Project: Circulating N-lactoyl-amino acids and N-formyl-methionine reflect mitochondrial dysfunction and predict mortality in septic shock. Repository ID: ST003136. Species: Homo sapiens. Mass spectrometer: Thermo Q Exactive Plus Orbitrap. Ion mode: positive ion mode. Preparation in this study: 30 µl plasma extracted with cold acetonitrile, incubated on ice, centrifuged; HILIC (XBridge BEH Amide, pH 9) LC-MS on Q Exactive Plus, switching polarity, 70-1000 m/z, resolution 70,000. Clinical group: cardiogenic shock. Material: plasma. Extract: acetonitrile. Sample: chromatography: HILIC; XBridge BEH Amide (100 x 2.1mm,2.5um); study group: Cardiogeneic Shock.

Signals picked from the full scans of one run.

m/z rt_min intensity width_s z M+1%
494.285 2.98 6.5e4 26 - -
246.152 2.98 6.3e4 13 - -
289.071 2.98 6.1e4 18 - -
210.114 2.98 6.1e4 10 - -
312.126 2.98 5.4e4 12 - -
484.289 2.98 5.3e4 11 - -
385.207 2.98 5.1e4 12 - -
110.071 2.98 4.9e4 33 - -
154.061 3.00 1.0e6 11 1 8
286.103 3.00 8.7e5 11 1 11
202.086 3.00 3.7e5 23 - -
297.154 3.00 3.3e5 11 1 14
199.001 3.00 2.0e5 31 - -
341.180 3.00 2.0e5 11 - -
587.182 3.00 1.1e5 8 - -
200.997 3.00 8.3e4 28 - -
314.181 3.00 6.9e4 11 - -
363.163 3.00 6.3e4 13 - -
218.021 3.00 6.1e4 12 - -
487.790 3.00 6.0e4 12 - -
176.043 3.00 5.9e4 10 - -
510.305 3.00 5.5e4 14 - -
500.179 3.00 5.2e4 14 - -
315.134 3.02 1.2e5 29 - -
346.112 3.02 1.1e5 8 - -
173.043 3.02 8.0e4 10 - -
424.212 3.02 4.9e4 12 - -
341.157 3.04 4.8e5 10 1 11
246.108 3.04 2.9e5 8 - -
319.136 3.04 1.8e5 12 - -
136.062 3.04 1.6e5 11 - -
120.044 3.04 1.0e5 16 - -
214.069 3.04 9.9e4 10 - -
531.816 3.04 9.2e4 19 - -
594.821 3.04 8.3e4 12 - -
605.237 3.04 7.9e4 20 - -
174.076 3.04 7.1e4 8 - -
145.076 3.04 6.6e4 14 - -
265.116 3.04 6.6e4 34 - -
334.137 3.04 6.2e4 17 - -
519.821 3.04 6.0e4 16 - -
585.860 3.06 3.7e5 19 - -
74.710 3.06 1.5e5 5 - -
295.106 3.06 9.9e4 7 - -
638.846 3.06 9.7e4 13 - -
508.062 3.06 8.2e4 12 - -
528.316 3.06 8.1e4 7 - -
583.756 3.06 6.0e4 18 - -
542.807 3.06 5.9e4 14 2 59
188.092 3.06 5.2e4 11 - -
279.132 3.08 6.0e5 7 1 14
553.829 3.08 1.2e5 12 2 55
585.359 3.10 1.2e6 17 1 8
257.149 3.10 6.4e5 12 1 14
403.087 3.10 4.5e5 19 1 22
441.124 3.10 3.0e5 6 - -
104.992 3.10 1.8e5 14 - -
74.766 3.10 1.7e5 8 - -
174.103 3.10 1.6e5 8 - -
308.183 3.10 1.5e5 10 - -
305.197 3.10 1.5e5 7 - -
575.842 3.10 1.2e5 17 2 66
441.043 3.10 1.2e5 10 - -
616.834 3.10 8.8e4 12 - -
419.062 3.10 7.3e4 18 - -
587.335 3.10 6.6e4 15 - -
269.126 3.10 5.8e4 6 - -
111.092 3.10 5.1e4 50 - -
130.050 3.10 4.9e4 23 - -
200.054 3.12 4.2e5 6 - -
425.069 3.12 3.5e5 19 1 19
160.025 3.12 2.0e5 7 - -
311.040 3.12 1.7e5 5 - -
360.068 3.12 1.3e5 5 - -
661.362 3.12 8.8e4 5 - -
639.348 3.12 7.6e4 8 - -
72.376 3.12 7.1e4 8 - -
243.134 3.12 5.0e4 24 - -
626.109 3.12 4.8e4 19 - -
181.010 3.14 2.2e5 6 - -
74.060 3.14 1.3e5 53 - -
379.194 3.14 9.8e4 7 - -
649.988 3.14 7.0e4 14 - -
448.608 3.14 6.4e4 10 - -
138.043 3.16 7.3e5 6 - -
273.084 3.16 6.6e5 6 - -
360.274 3.16 4.5e5 13 - -
274.201 3.16 4.3e5 12 - -
439.608 3.16 3.5e5 18 3 48
630.860 3.16 3.0e5 8 2 50
182.104 3.16 2.3e5 7 - -
79.602 3.16 2.3e5 5 - -
608.847 3.16 2.2e5 12 2 58
138.055 3.16 2.1e5 7 - -
275.110 3.16 2.1e5 6 - -
463.283 3.16 1.8e5 7 - -
641.884 3.16 1.6e5 9 - -
79.657 3.16 1.5e5 15 - -
195.099 3.16 1.4e5 7 - -
586.834 3.16 1.3e5 17 - -
